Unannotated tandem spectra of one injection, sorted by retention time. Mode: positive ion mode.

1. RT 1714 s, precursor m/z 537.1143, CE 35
359.158:0.625 360.140:1.000 361.103:0.774

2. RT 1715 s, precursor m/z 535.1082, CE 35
359.137:1.000

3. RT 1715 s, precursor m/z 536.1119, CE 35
359.156:1.000 360.117:0.938

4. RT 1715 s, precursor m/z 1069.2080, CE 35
821.813:1.000 864.627:0.377 893.420:0.467 907.574:0.514 932.610:0.956
997.592:0.466

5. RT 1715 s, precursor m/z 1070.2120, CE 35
475.799:1.000 532.732:0.787 834.065:0.250 932.752:0.391 1023.151:0.464

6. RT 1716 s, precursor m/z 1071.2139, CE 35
480.308:0.256 524.544:0.485 569.173:0.470 649.222:1.000 757.134:0.402
842.122:0.753 860.908:0.938 922.719:0.367

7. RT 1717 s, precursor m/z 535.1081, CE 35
359.053:1.000

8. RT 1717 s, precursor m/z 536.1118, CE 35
359.143:1.000 360.121:0.920

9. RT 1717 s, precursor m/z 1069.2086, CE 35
764.499:0.127 771.528:0.118 867.424:0.612 869.333:0.311 893.165:0.320
1038.539:1.000 1041.500:0.347 1051.654:0.246

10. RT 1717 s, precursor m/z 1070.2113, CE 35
358.135:0.870 672.634:0.277 952.523:0.222 1007.403:1.000 1041.465:0.119
1052.177:0.176

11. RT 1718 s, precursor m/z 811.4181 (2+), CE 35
308.281:0.040 456.259:0.034 657.609:0.034 666.063:0.346 666.968:0.056
680.009:1.000 680.998:0.152 722.629:0.265 723.513:0.044 727.229:0.038
727.858:0.063 728.603:0.039 736.238:0.721 736.935:0.944 780.200:0.030
788.066:0.239 789.025:0.052 793.151:0.118 794.015:0.033 994.374:0.065
1065.376:0.142 1066.437:0.086 1164.479:0.251 1165.462:0.232 1166.407:0.068
1221.405:0.145 1222.456:0.091 1223.488:0.040

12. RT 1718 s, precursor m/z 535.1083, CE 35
359.074:1.000

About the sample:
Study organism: Spinacia oleracea
Instrument: LTQ-FT (Thermo Fisher Scientific)
Sample: treatment: no film; cultivar: Nihon; organism: Spinacia oleracea; tissue: leaf
